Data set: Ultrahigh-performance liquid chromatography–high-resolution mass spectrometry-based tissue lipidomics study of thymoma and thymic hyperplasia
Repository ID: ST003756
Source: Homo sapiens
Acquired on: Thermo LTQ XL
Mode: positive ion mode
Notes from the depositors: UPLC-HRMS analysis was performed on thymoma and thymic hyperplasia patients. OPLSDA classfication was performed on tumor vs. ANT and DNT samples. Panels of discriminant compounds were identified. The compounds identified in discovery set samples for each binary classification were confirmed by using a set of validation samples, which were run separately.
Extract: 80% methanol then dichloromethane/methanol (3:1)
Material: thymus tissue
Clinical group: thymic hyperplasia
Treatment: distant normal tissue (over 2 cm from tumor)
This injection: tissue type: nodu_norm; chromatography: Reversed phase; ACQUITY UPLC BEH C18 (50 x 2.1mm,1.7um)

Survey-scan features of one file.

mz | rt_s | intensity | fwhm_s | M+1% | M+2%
102.127 | 461 | 5.9e5 | 7 | - | -
834.600 | 461 | 6.6e4 | 13 | 55 | 9
750.545 | 463 | 5.5e5 | 15 | 41 | 5
810.601 | 463 | 8.4e4 | 15 | 41 | 10
708.514 | 468 | 1.5e6 | 12 | 47 | 9
680.482 | 468 | 7.3e5 | 12 | 46 | 5
663.454 | 468 | 7.0e4 | 9 | 32 | 9
102.127 | 471 | 6.2e5 | 10 | - | -
744.591 | 472 | 4.6e5 | 14 | 36 | 5
770.607 | 476 | 2.8e5 | 13 | 33 | 6
102.127 | 478 | 6.4e5 | 15 | - | -
118.086 | 478 | 9.1e4 | 112 | - | -
538.520 | 483 | 9.8e5 | 12 | 39 | 3
583.577 | 483 | 1.3e5 | 9 | 28 | 4
520.508 | 484 | 4.4e4 | 10 | 32 | -
700.530 | 485 | 1.3e6 | 13 | 42 | 6
102.127 | 488 | 4.9e5 | 4 | - | -
734.572 | 489 | 4.3e6 | 15 | 44 | 10
731.608 | 490 | 2.5e5 | 12 | 29 | 5
102.127 | 492 | 4.7e5 | 4 | - | -
726.545 | 492 | 4.5e5 | 14 | 35 | 5
760.588 | 498 | 5.8e6 | 16 | 47 | 12
102.127 | 499 | 4.6e5 | 6 | - | -
810.603 | 502 | 3.2e6 | 15 | 51 | 11
121.122 | 502 | 2.0e5 | 16 | - | -
102.091 | 502 | 5.4e4 | 479 | - | -
836.615 | 503 | 8.4e4 | 13 | 44 | 12
634.541 | 504 | 3.1e5 | 11 | 32 | 4
662.572 | 504 | 4.3e4 | 12 | 39 | 11
102.127 | 506 | 5.3e5 | 9 | - | -
121.122 | 513 | 1.9e5 | 4 | - | -
102.127 | 514 | 5.5e5 | 8 | - | -
102.127 | 516 | 5.7e5 | 10 | - | -
186.044 | 517 | 9.1e4 | 210 | - | -
121.122 | 518 | 2.0e5 | 11 | - | -
102.127 | 524 | 4.9e5 | 6 | - | -
786.603 | 526 | 7.5e6 | 17 | 49 | 13
718.539 | 534 | 1.4e5 | 10 | 30 | 5
768.557 | 535 | 1.0e6 | 14 | 43 | 6
102.127 | 535 | 5.4e5 | 9 | - | -
177.034 | 535 | 1.1e5 | 21 | 4 | -
102.127 | 538 | 5.1e5 | 5 | - | -
121.122 | 543 | 1.8e5 | 7 | - | -
177.034 | 544 | 1.2e5 | 38 | - | -
121.122 | 546 | 1.7e5 | 7 | - | -
102.127 | 548 | 6.2e5 | 17 | - | -
121.122 | 553 | 1.8e5 | 11 | - | -
718.576 | 555 | 2.8e5 | 16 | 29 | 4
102.127 | 557 | 5.8e5 | 4 | - | -
776.559 | 557 | 8.0e4 | 13 | 35 | -
102.127 | 559 | 5.9e5 | 8 | - | -
684.205 | 560 | 4.6e5 | 12 | 58 | 33
752.560 | 560 | 2.3e5 | 11 | 28 | 7
121.122 | 560 | 1.9e5 | 3 | - | -
522.597 | 561 | 2.9e5 | 14 | 32 | 3
118.086 | 561 | 8.5e4 | 18 | - | -
744.590 | 562 | 3.4e5 | 17 | 32 | 5
794.605 | 562 | 6.1e4 | 16 | 42 | 7
744.557 | 563 | 7.5e5 | 14 | 41 | 6
812.618 | 565 | 3.8e5 | 15 | 36 | 6
121.122 | 565 | 2.0e5 | 14 | - | -
102.127 | 567 | 6.0e5 | 8 | - | -
118.086 | 573 | 8.5e4 | 10 | - | -
102.127 | 575 | 6.3e5 | 9 | - | -
118.086 | 577 | 8.4e4 | 6 | - | -
121.122 | 578 | 1.9e5 | 5 | - | -
720.591 | 582 | 1.5e5 | 16 | 30 | -
177.034 | 583 | 1.1e5 | 5 | - | -
102.127 | 585 | 6.5e5 | 11 | - | -
746.607 | 585 | 2.0e5 | 20 | 30 | 5
174.160 | 585 | 1.0e5 | 267 | - | -
121.122 | 592 | 1.7e5 | 7 | - | -
102.127 | 594 | 6.4e5 | 6 | - | -
796.621 | 594 | 4.7e4 | 16 | 38 | 12
770.608 | 595 | 3.7e5 | 19 | 37 | 3
102.127 | 596 | 6.4e5 | 7 | - | -
121.122 | 598 | 1.7e5 | 8 | - | -
102.127 | 603 | 5.8e5 | 9 | - | -
752.562 | 606 | 1.1e6 | 16 | 46 | -
702.545 | 606 | 3.3e5 | 13 | 30 | 4
121.122 | 606 | 1.9e5 | 6 | - | -
102.127 | 607 | 5.9e5 | 6 | - | -
778.575 | 607 | 7.3e4 | 13 | 39 | 9
550.555 | 607 | 4.8e4 | 9 | 23 | -
102.127 | 612 | 5.9e5 | 5 | - | -
118.086 | 612 | 8.5e4 | 26 | - | -
102.127 | 615 | 6.2e5 | 3 | - | -
102.127 | 618 | 6.0e5 | 3 | - | -
102.127 | 619 | 6.0e5 | 4 | - | -
610.542 | 622 | 4.5e5 | 14 | 34 | 3
638.572 | 622 | 1.8e5 | 13 | 30 | 4
772.621 | 622 | 6.4e4 | 21 | 33 | -
102.127 | 625 | 6.4e5 | 8 | - | -
121.122 | 625 | 1.7e5 | 6 | - | -
102.127 | 630 | 6.4e5 | 4 | - | -
636.558 | 630 | 3.7e5 | 15 | 34 | -
664.588 | 630 | 1.2e5 | 13 | 28 | -
177.034 | 635 | 1.2e5 | 88 | - | -
132.102 | 635 | 7.6e4 | 135 | - | -
121.122 | 638 | 1.7e5 | 7 | - | -
728.561 | 641 | 1.1e6 | 18 | 44 | 6
566.551 | 641 | 1.3e5 | 11 | 25 | 4
102.127 | 643 | 6.2e5 | 14 | - | -
762.603 | 645 | 5.0e5 | 20 | 39 | -
121.122 | 645 | 1.9e5 | 8 | - | -
759.639 | 646 | 1.7e5 | 14 | - | -
760.640 | 650 | 5.0e4 | 17 | - | -
102.127 | 651 | 6.7e5 | 21 | - | -
121.122 | 657 | 1.9e5 | 9 | - | -
788.619 | 658 | 1.4e6 | 22 | 48 | 9
811.669 | 658 | 9.4e4 | 19 | - | -
785.654 | 662 | 8.6e4 | 18 | 37 | 8
121.122 | 665 | 1.8e5 | 18 | - | -
102.127 | 670 | 6.6e5 | 9 | - | -
174.160 | 671 | 9.8e4 | 53 | - | -
480.513 | 674 | 6.1e4 | 13 | 20 | 3
174.160 | 677 | 1.0e5 | 6 | - | -
102.127 | 680 | 6.7e5 | 10 | - | -
167.013 | 681 | 8.8e4 | 304 | - | -
754.574 | 682 | 4.1e4 | 15 | 46 | 9
102.127 | 685 | 6.6e5 | 8 | - | -
102.127 | 691 | 6.5e5 | 5 | - | -
102.127 | 693 | 6.7e5 | 15 | - | -
121.122 | 693 | 1.6e5 | 6 | - | -
118.086 | 693 | 9.0e4 | 6 | - | -
746.571 | 702 | 2.8e5 | 16 | 31 | -
121.122 | 703 | 1.8e5 | 4 | - | -
167.013 | 703 | 8.2e4 | 10 | - | -
177.034 | 705 | 1.1e5 | 12 | - | -
174.160 | 705 | 1.0e5 | 35 | - | -
118.086 | 705 | 9.3e4 | 21 | - | -
132.102 | 705 | 6.8e4 | 45 | - | -
121.122 | 707 | 1.8e5 | 15 | - | -
102.127 | 712 | 6.7e5 | 7 | - | -
102.127 | 714 | 7.0e5 | 4 | - | -
102.127 | 717 | 6.5e5 | 4 | - | -
177.034 | 717 | 1.1e5 | 9 | - | -
102.127 | 718 | 6.8e5 | 5 | - | -
116.143 | 719 | 5.1e4 | 231 | - | -
102.127 | 721 | 6.8e5 | 4 | - | -
102.127 | 724 | 7.3e5 | 12 | - | -
118.086 | 726 | 9.1e4 | 16 | - | -
177.034 | 727 | 1.2e5 | 14 | - | -
102.127 | 728 | 7.2e5 | 7 | - | -
121.122 | 728 | 1.6e5 | 17 | - | -
102.127 | 733 | 6.5e5 | 4 | - | -
102.127 | 737 | 7.2e5 | 9 | - | -
121.122 | 737 | 1.7e5 | 5 | - | -
174.160 | 737 | 1.0e5 | 22 | - | -
167.013 | 737 | 8.5e4 | 79 | - | -
780.591 | 737 | 6.9e4 | 15 | 30 | 8
758.222 | 737 | 6.8e4 | 12 | 43 | 29
116.143 | 737 | 5.4e4 | 15 | - | -
115.123 | 737 | 4.5e4 | 158 | - | -
132.102 | 742 | 6.5e4 | 12 | - | -
102.127 | 745 | 7.0e5 | 5 | - | -
102.127 | 748 | 6.9e5 | 5 | - | -
121.122 | 749 | 1.8e5 | 20 | - | -
118.086 | 749 | 8.6e4 | 10 | - | -
111.091 | 751 | 5.0e4 | 103 | - | -
102.127 | 752 | 7.2e5 | 12 | - | -
132.102 | 756 | 6.4e4 | 12 | - | -
121.122 | 758 | 1.8e5 | 9 | - | -
116.143 | 762 | 5.2e4 | 66 | - | -
102.127 | 766 | 7.0e5 | 19 | - | -
186.044 | 766 | 9.8e4 | 404 | - | -
121.122 | 768 | 1.8e5 | 16 | - | -
118.086 | 768 | 9.3e4 | 20 | - | -
177.034 | 784 | 1.2e5 | 60 | - | -
102.127 | 787 | 6.9e5 | 8 | - | -
102.127 | 793 | 7.1e5 | 10 | - | -
121.122 | 793 | 1.9e5 | 22 | - | -
174.160 | 794 | 1.0e5 | 83 | - | -
730.576 | 797 | 1.4e5 | 17 | - | -
118.086 | 797 | 8.9e4 | 21 | - | -
167.013 | 797 | 8.3e4 | 89 | - | -
102.127 | 798 | 7.2e5 | 3 | - | -
121.122 | 798 | 1.7e5 | 7 | - | -
578.587 | 799 | 5.5e4 | 13 | - | -
102.127 | 800 | 6.9e5 | 4 | - | -
132.102 | 800 | 7.0e4 | 47 | - | -
102.127 | 804 | 6.7e5 | 4 | - | -
102.127 | 806 | 7.1e5 | 8 | - | -
102.127 | 811 | 6.8e5 | 8 | - | -
102.127 | 813 | 6.7e5 | 4 | - | -
436.342 | 821 | 5.1e4 | 239 | - | -
132.102 | 825 | 6.2e4 | 19 | - | -
121.122 | 828 | 2.2e5 | 11 | - | -
102.127 | 830 | 7.1e5 | 17 | - | -
813.687 | 830 | 6.3e5 | 35 | 45 | 6
594.582 | 834 | 7.2e4 | 10 | 32 | 5
787.672 | 837 | 1.3e6 | 14 | 48 | 8
647.460 | 837 | 4.6e5 | 9 | 41 | 5
102.127 | 838 | 7.0e5 | 16 | - | -
121.122 | 838 | 2.9e5 | 18 | - | -
646.614 | 838 | 1.2e5 | 10 | 34 | 5
422.303 | 838 | 4.3e4 | 143 | - | -
457.436 | 838 | 4.2e4 | 317 | 22 | -
132.102 | 841 | 7.2e4 | 16 | - | -
103.111 | 841 | 5.7e4 | 49 | 4 | -
